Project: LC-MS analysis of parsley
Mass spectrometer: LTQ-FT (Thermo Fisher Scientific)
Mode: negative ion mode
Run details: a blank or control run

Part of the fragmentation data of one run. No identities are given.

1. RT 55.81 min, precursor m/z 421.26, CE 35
```
• 413.16 / 25
• 404.25 / 14
• 403.07 / 65
• 385.15 / 20
• 382.10 / 25
• 375.32 / 100
• 374.67 / 24
• 358.27 / 7
• 357.35 / 37
• 353.23 / 12
• 347.24 / 11
• 339.52 / 14
• 331.33 / 26
• 325.08 / 14
• 310.98 / 8
• 287.38 / 11
• 255.67 / 11
• 194.12 / 10
```

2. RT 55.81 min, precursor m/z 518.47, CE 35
```
• 509.35 / 26
• 501.22 / 33
• 500.11 / 14
• 491.14 / 13
• 483.28 / 15
• 482.21 / 92
• 480.17 / 18
• 475.16 / 15
• 472.85 / 100
• 471.88 / 68
• 464.61 / 21
• 456.21 / 28
• 455.19 / 61
• 450.22 / 24
• 446.58 / 41
• 439.38 / 12
• 425.19 / 14
• 239.25 / 14
```

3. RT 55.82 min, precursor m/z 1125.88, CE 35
```
• 1120.45 / 14
• 1106.00 / 100
• 991.57 / 24
```

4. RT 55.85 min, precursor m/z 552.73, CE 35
```
• 534.91 / 77
• 531.92 / 33
• 524.79 / 33
• 521.61 / 33
• 514.19 / 24
• 510.25 / 24
• 508.64 / 13
• 505.99 / 18
• 490.34 / 40
• 489.12 / 13
• 472.63 / 20
• 462.32 / 16
• 457.15 / 14
• 456.22 / 100
• 295.22 / 22
• 245.89 / 28
• 235.12 / 16
• 221.83 / 100
```

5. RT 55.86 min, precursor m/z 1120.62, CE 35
```
• 1120.87 / 100
• 1103.10 / 51
• 1063.23 / 14
• 1035.26 / 9
• 1027.95 / 95
• 981.64 / 44
```

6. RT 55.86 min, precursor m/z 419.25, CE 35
```
• 403.01 / 22
• 402.25 / 7
• 401.38 / 40
• 400.61 / 20
• 384.23 / 30
• 383.25 / 28
• 376.17 / 7
• 375.26 / 11
• 373.56 / 39
• 372.94 / 100
• 371.83 / 8
• 355.30 / 72
• 343.28 / 13
• 334.06 / 9
• 331.14 / 17
• 316.99 / 11
• 305.10 / 10
• 213.11 / 9
```

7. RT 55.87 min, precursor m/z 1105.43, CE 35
```
• 1105.46 / 100
• 1086.25 / 47
• 1085.41 / 27
• 1058.92 / 25
• 856.13 / 25
• 794.15 / 90
```

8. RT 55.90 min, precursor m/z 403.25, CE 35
```
• 385.25 / 72
• 380.18 / 19
• 368.09 / 11
• 366.93 / 31
• 365.07 / 22
• 359.39 / 60
• 358.10 / 10
• 357.11 / 100
• 344.95 / 17
• 339.23 / 65
• 329.27 / 15
• 319.70 / 8
• 310.76 / 15
• 306.97 / 21
• 291.39 / 11
• 271.26 / 21
• 204.96 / 12
• 157.16 / 11
```

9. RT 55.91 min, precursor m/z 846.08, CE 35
```
• 828.48 / 33
• 827.75 / 60
• 822.10 / 11
• 819.94 / 21
• 814.40 / 9
• 799.97 / 100
• 764.98 / 5
• 761.52 / 16
• 713.53 / 8
```

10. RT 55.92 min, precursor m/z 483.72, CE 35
```
• 479.68 / 20
• 466.36 / 21
• 465.65 / 19
• 464.66 / 27
• 463.60 / 20
• 460.90 / 53
• 456.04 / 15
• 448.39 / 100
• 437.37 / 36
• 414.93 / 12
• 409.07 / 47
• 401.20 / 17
• 400.13 / 21
• 388.25 / 60
• 368.16 / 15
• 350.12 / 20
• 338.04 / 13
• 255.06 / 14
```

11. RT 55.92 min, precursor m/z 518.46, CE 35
```
• 500.34 / 9
• 499.69 / 30
• 483.26 / 3
• 482.10 / 100
• 480.42 / 6
• 473.80 / 8
• 472.44 / 12
• 463.85 / 19
• 456.79 / 8
• 447.22 / 10
• 446.40 / 3
• 423.05 / 13
• 391.15 / 5
• 376.29 / 7
• 373.27 / 6
• 370.05 / 7
• 217.12 / 6
• 200.97 / 9
```

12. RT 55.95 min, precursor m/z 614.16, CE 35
```
• 603.53 / 19
• 598.99 / 38
• 597.19 / 11
• 596.03 / 40
• 595.30 / 65
• 594.25 / 12
• 578.35 / 13
• 569.89 / 81
• 568.71 / 14
• 567.88 / 100
• 506.82 / 11
• 504.47 / 13
• 424.03 / 24
• 402.30 / 18
• 305.31 / 59
• 287.52 / 12
• 226.84 / 12
• 217.11 / 37
```

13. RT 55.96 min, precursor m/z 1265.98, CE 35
```
• 1258.46 / 13
• 1248.16 / 9
• 1221.83 / 7
• 1106.08 / 100
• 809.97 / 52
```

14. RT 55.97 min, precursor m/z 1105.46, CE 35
```
• 1105.56 / 65
• 1086.31 / 100
• 1066.54 / 71
• 996.22 / 6
• 894.17 / 55
• 884.96 / 30
• 854.98 / 34
• 743.57 / 9
```

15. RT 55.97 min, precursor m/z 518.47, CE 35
```
• 509.47 / 83
• 500.03 / 25
• 483.26 / 15
• 482.30 / 100
• 480.20 / 12
• 475.21 / 24
• 474.38 / 14
• 472.36 / 11
• 456.35 / 4
• 455.11 / 8
• 446.45 / 24
• 431.09 / 11
• 426.36 / 7
• 409.06 / 5
• 390.06 / 7
• 327.19 / 20
• 295.77 / 7
• 280.10 / 8
```

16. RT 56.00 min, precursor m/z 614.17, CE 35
```
• 613.85 / 24
• 596.99 / 48
• 596.22 / 5
• 581.96 / 17
• 578.44 / 35
• 570.31 / 8
• 568.49 / 29
• 567.29 / 11
• 557.79 / 100
• 546.90 / 45
• 546.14 / 9
• 530.35 / 10
• 528.33 / 29
• 523.87 / 4
• 516.72 / 5
• 463.31 / 21
• 421.36 / 20
• 328.79 / 5
```

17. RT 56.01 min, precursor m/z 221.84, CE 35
```
• 221.92 / 7
• 205.10 / 7
• 203.81 / 100
• 178.25 / 5
• 177.19 / 7
• 163.36 / 2
• 145.98 / 2
• 136.00 / 2
```

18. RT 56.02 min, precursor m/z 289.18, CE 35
```
• 273.16 / 6
• 271.20 / 100
• 245.07 / 2
• 242.95 / 2
• 227.12 / 3
```

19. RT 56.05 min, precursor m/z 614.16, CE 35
```
• 611.77 / 9
• 604.55 / 30
• 596.71 / 100
• 595.79 / 45
• 578.30 / 7
• 569.62 / 48
• 568.12 / 80
• 567.17 / 9
• 549.91 / 13
• 548.25 / 29
• 546.87 / 21
• 540.09 / 14
• 529.98 / 6
• 526.07 / 6
• 502.13 / 26
• 500.44 / 21
• 426.54 / 16
• 205.10 / 28
```

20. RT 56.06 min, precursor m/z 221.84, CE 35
```
• 221.86 / 8
• 204.95 / 11
• 203.92 / 100
• 193.26 / 2
• 177.11 / 6
```

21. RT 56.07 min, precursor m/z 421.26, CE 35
```
• 403.36 / 10
• 394.14 / 6
• 386.10 / 17
• 385.30 / 17
• 384.13 / 8
• 377.73 / 26
• 375.08 / 100
• 366.87 / 12
• 365.36 / 7
• 362.15 / 5
• 361.14 / 5
• 357.34 / 43
• 353.02 / 7
• 341.33 / 9
• 339.35 / 16
• 325.24 / 19
• 302.94 / 7
• 160.90 / 7
```

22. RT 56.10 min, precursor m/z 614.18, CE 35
```
• 604.59 / 49
• 596.57 / 42
• 595.69 / 49
• 593.86 / 33
• 591.65 / 67
• 589.11 / 31
• 586.88 / 7
• 578.38 / 33
• 570.62 / 18
• 568.48 / 80
• 567.88 / 100
• 542.05 / 75
• 528.74 / 26
• 523.84 / 14
• 518.05 / 35
• 345.97 / 18
• 291.28 / 12
• 266.01 / 12
```

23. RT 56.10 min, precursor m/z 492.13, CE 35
```
• 474.17 / 4
• 471.91 / 2
• 469.97 / 2
• 456.40 / 100
• 455.74 / 54
• 454.30 / 47
• 448.68 / 3
• 447.33 / 2
• 446.47 / 13
• 445.35 / 47
• 409.04 / 6
• 407.07 / 10
• 399.27 / 3
• 393.18 / 3
• 384.08 / 11
• 243.08 / 4
```

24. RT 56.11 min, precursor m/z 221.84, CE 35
```
• 221.96 / 4
• 206.82 / 9
• 203.77 / 100
• 201.21 / 3
• 177.99 / 11
• 177.34 / 5
• 147.94 / 2
```

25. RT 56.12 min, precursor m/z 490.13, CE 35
```
• 472.62 / 4
• 471.77 / 8
• 455.33 / 3
• 454.34 / 100
• 445.48 / 2
• 444.08 / 4
• 443.38 / 3
```

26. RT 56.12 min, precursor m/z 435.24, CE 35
```
• 420.60 / 27
• 417.80 / 38
• 416.86 / 88
• 415.14 / 12
• 400.23 / 28
• 399.10 / 34
• 390.71 / 29
• 389.97 / 13
• 389.10 / 100
• 375.08 / 20
• 373.24 / 9
• 371.84 / 28
• 371.17 / 9
• 353.42 / 9
• 339.26 / 14
• 298.92 / 10
• 289.14 / 23
• 269.01 / 12
```

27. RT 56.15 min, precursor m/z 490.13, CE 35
```
• 472.49 / 3
• 471.80 / 10
• 454.38 / 100
• 452.27 / 3
• 446.82 / 4
• 444.29 / 3
• 443.51 / 5
• 428.58 / 2
• 374.51 / 2
```

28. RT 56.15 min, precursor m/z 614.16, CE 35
```
• 613.86 / 11
• 605.75 / 21
• 596.12 / 42
• 595.42 / 12
• 594.38 / 8
• 585.71 / 15
• 581.27 / 100
• 576.96 / 9
• 570.10 / 14
• 569.25 / 15
• 568.20 / 47
• 559.82 / 29
• 545.75 / 5
• 527.33 / 23
• 525.24 / 5
• 517.98 / 11
• 425.14 / 5
• 266.02 / 4
```

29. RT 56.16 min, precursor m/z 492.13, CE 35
```
• 474.06 / 4
• 463.10 / 2
• 456.31 / 100
• 455.25 / 23
• 454.29 / 32
• 447.26 / 5
• 446.26 / 22
• 445.43 / 42
• 431.03 / 2
• 406.72 / 6
• 243.07 / 2
```

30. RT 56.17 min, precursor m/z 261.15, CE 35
```
• 243.11 / 100
```

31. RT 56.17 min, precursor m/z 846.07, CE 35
```
• 839.67 / 66
• 828.56 / 74
• 816.37 / 96
• 803.18 / 47
• 800.82 / 100
• 773.30 / 40
• 767.39 / 49
• 758.88 / 79
• 755.08 / 17
• 723.01 / 51
• 703.33 / 46
```

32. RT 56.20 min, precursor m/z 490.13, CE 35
```
• 472.14 / 6
• 469.81 / 2
• 454.31 / 100
• 452.19 / 5
• 444.11 / 3
• 443.33 / 4
• 416.08 / 2
• 393.79 / 6
```

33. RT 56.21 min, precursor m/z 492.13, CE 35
```
• 473.74 / 16
• 468.92 / 4
• 456.22 / 100
• 455.23 / 25
• 454.21 / 30
• 446.98 / 3
• 446.27 / 23
• 445.34 / 21
• 429.40 / 2
• 407.06 / 10
• 385.52 / 3
```

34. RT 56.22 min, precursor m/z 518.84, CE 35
```
• 519.07 / 15
• 501.80 / 17
• 501.03 / 65
• 499.11 / 13
• 491.35 / 15
• 483.02 / 26
• 482.19 / 100
• 480.17 / 21
• 475.58 / 32
• 472.41 / 49
• 461.51 / 11
• 459.81 / 11
• 455.92 / 74
• 446.37 / 15
• 431.98 / 12
• 421.17 / 16
• 420.21 / 23
• 360.41 / 11
```

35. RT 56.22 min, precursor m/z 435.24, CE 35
```
• 416.96 / 41
• 400.19 / 24
• 391.26 / 34
• 389.25 / 100
• 388.48 / 15
• 371.35 / 39
• 355.65 / 18
• 353.33 / 40
• 352.34 / 9
• 338.65 / 19
• 337.82 / 39
• 335.34 / 12
• 305.16 / 8
• 288.97 / 27
• 243.45 / 15
• 227.19 / 14
• 197.18 / 11
• 177.04 / 13
```

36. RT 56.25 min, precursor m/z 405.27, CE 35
```
• 387.13 / 9
• 382.52 / 9
• 375.50 / 2
• 370.32 / 10
• 369.67 / 6
• 362.04 / 4
• 361.34 / 3
• 359.30 / 100
• 347.48 / 4
• 341.26 / 18
• 309.07 / 3
• 273.07 / 7
• 269.18 / 2
• 259.17 / 3
• 227.52 / 2
• 187.12 / 3
```

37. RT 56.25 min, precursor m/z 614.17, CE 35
```
• 612.04 / 19
• 604.43 / 16
• 597.36 / 15
• 596.46 / 36
• 595.80 / 33
• 583.94 / 16
• 579.23 / 24
• 576.76 / 13
• 570.13 / 14
• 568.12 / 100
• 557.78 / 12
• 540.72 / 29
• 529.00 / 20
• 528.29 / 31
• 518.39 / 15
• 510.17 / 15
• 465.67 / 24
• 433.10 / 15
```

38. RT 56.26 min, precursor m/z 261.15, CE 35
```
• 243.13 / 100
• 217.08 / 3
```

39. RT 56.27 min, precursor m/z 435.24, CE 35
```
• 417.14 / 27
• 414.30 / 6
• 400.41 / 15
• 398.59 / 10
• 391.24 / 17
• 389.13 / 100
• 381.64 / 6
• 374.95 / 4
• 373.53 / 5
• 371.34 / 16
• 367.95 / 16
• 339.40 / 15
• 331.26 / 12
• 321.20 / 22
• 319.02 / 5
• 313.07 / 4
• 295.25 / 4
• 285.92 / 10
```

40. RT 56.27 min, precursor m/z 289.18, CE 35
```
• 273.14 / 3
• 271.19 / 100
• 245.06 / 4
• 243.83 / 3
```

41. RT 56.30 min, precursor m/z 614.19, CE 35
```
• 604.95 / 76
• 597.30 / 36
• 595.78 / 52
• 590.76 / 10
• 587.04 / 26
• 581.71 / 14
• 579.19 / 9
• 570.86 / 6
• 568.06 / 100
• 552.92 / 26
• 545.83 / 6
• 533.35 / 10
• 518.06 / 55
• 514.36 / 33
• 471.47 / 63
• 435.99 / 9
• 370.37 / 27
• 343.31 / 23
```

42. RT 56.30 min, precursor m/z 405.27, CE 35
```
• 387.45 / 8
• 370.09 / 13
• 360.10 / 2
• 359.19 / 100
• 347.26 / 5
• 341.42 / 24
• 323.23 / 5
• 317.98 / 2
• 299.08 / 3
• 291.16 / 4
• 288.86 / 4
```

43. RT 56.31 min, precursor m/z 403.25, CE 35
```
• 397.37 / 8
• 385.51 / 21
• 384.86 / 12
• 383.35 / 4
• 377.06 / 9
• 376.45 / 8
• 367.30 / 9
• 358.96 / 17
• 357.06 / 100
• 339.33 / 34
• 311.03 / 13
• 306.92 / 8
• 305.41 / 7
• 289.19 / 5
• 227.27 / 5
• 209.15 / 4
• 205.39 / 5
• 134.96 / 6
```

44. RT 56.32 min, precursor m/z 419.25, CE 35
```
• 401.52 / 22
• 400.83 / 14
• 399.46 / 4
• 389.26 / 8
• 385.46 / 5
• 383.98 / 12
• 378.96 / 5
• 375.90 / 5
• 374.96 / 12
• 373.22 / 100
• 365.40 / 8
• 355.31 / 27
• 337.27 / 7
• 323.22 / 3
• 321.45 / 4
• 303.46 / 6
• 229.28 / 4
• 184.92 / 3
```

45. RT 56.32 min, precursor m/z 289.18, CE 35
```
• 273.14 / 4
• 271.21 / 100
• 253.28 / 3
• 245.11 / 4
```

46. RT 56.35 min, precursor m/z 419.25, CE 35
```
• 409.99 / 7
• 403.41 / 3
• 402.58 / 8
• 400.99 / 37
• 384.07 / 31
• 380.99 / 9
• 373.19 / 100
• 357.01 / 3
• 355.38 / 74
• 350.95 / 4
• 343.02 / 3
• 337.52 / 5
• 324.41 / 3
• 305.26 / 4
• 289.12 / 6
• 261.17 / 21
• 184.88 / 6
• 184.20 / 3
```

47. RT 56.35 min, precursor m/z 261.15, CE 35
```
• 245.24 / 3
• 243.14 / 100
```

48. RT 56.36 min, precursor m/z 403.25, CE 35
```
• 387.59 / 7
• 386.09 / 15
• 385.39 / 47
• 375.20 / 6
• 371.47 / 8
• 367.47 / 8
• 360.07 / 7
• 359.32 / 10
• 357.23 / 100
• 343.33 / 15
• 341.28 / 20
• 339.68 / 8
• 339.01 / 27
• 324.97 / 6
• 311.15 / 51
• 307.13 / 10
• 304.93 / 8
• 245.70 / 11
```

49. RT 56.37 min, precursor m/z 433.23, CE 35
```
• 424.51 / 38
• 423.50 / 19
• 415.14 / 91
• 413.07 / 13
• 398.36 / 62
• 397.42 / 14
• 396.32 / 13
• 388.57 / 26
• 387.40 / 62
• 386.69 / 100
• 380.45 / 18
• 369.39 / 53
• 351.32 / 20
• 343.60 / 25
• 305.16 / 14
• 277.23 / 32
• 273.05 / 17
• 188.95 / 16
```

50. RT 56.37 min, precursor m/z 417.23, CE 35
```
• 402.94 / 6
• 400.24 / 14
• 399.10 / 65
• 394.46 / 8
• 381.15 / 7
• 378.93 / 7
• 376.54 / 7
• 373.05 / 38
• 371.23 / 100
• 359.89 / 5
• 354.99 / 6
• 353.23 / 78
• 349.18 / 6
• 343.10 / 13
• 331.29 / 13
• 287.37 / 6
• 246.86 / 4
• 141.23 / 7
```

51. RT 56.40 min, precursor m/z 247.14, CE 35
```
• 229.13 / 100
```

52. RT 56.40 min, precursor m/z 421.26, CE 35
```
• 403.42 / 14
• 402.78 / 22
• 386.15 / 41
• 385.30 / 30
• 377.03 / 32
• 376.18 / 16
• 375.26 / 100
• 367.32 / 12
• 359.05 / 14
• 358.16 / 19
• 357.38 / 33
• 339.17 / 17
• 337.16 / 16
• 325.32 / 40
• 295.09 / 13
• 292.01 / 16
• 290.92 / 14
• 221.12 / 13
```

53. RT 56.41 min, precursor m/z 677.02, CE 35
```
• 676.69 / 13
• 661.93 / 55
• 660.13 / 20
• 658.99 / 95
• 658.39 / 66
• 633.47 / 41
• 632.69 / 16
• 631.05 / 32
• 630.30 / 100
• 629.04 / 65
• 608.62 / 22
• 572.50 / 14
• 501.27 / 18
• 466.10 / 20
• 312.75 / 54
```

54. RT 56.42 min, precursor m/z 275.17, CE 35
```
• 259.27 / 4
• 257.17 / 100
```

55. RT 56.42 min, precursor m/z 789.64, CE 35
```
• 780.83 / 35
• 775.60 / 33
• 771.81 / 100
• 760.39 / 8
• 743.29 / 52
• 704.46 / 15
• 696.25 / 27
• 601.24 / 18
• 541.29 / 8
```

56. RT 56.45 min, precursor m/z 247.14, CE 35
```
• 231.15 / 2
• 229.21 / 100
```

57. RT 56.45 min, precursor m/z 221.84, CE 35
```
• 221.95 / 4
• 207.05 / 4
• 204.85 / 3
• 203.92 / 100
• 203.26 / 11
• 186.12 / 3
• 178.10 / 13
• 175.90 / 5
• 151.24 / 2
• 95.17 / 3
```

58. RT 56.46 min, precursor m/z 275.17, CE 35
```
• 259.16 / 2
• 257.20 / 100
```

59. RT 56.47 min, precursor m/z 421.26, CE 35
```
• 405.71 / 6
• 402.94 / 36
• 386.16 / 45
• 385.23 / 43
• 378.12 / 5
• 377.09 / 12
• 376.42 / 18
• 375.33 / 100
• 357.28 / 21
• 356.08 / 22
• 348.20 / 5
• 343.52 / 6
• 325.35 / 12
• 285.45 / 8
• 283.30 / 7
• 275.12 / 10
• 251.15 / 13
• 235.01 / 9
```

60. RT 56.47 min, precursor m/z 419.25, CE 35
```
• 402.93 / 7
• 401.24 / 23
• 399.54 / 3
• 384.31 / 16
• 383.06 / 4
• 376.18 / 2
• 375.28 / 11
• 374.33 / 4
• 373.26 / 100
• 365.42 / 2
• 355.28 / 28
• 350.70 / 8
• 319.23 / 6
• 315.19 / 4
• 299.51 / 3
• 289.43 / 7
• 286.13 / 3
• 215.16 / 2
```
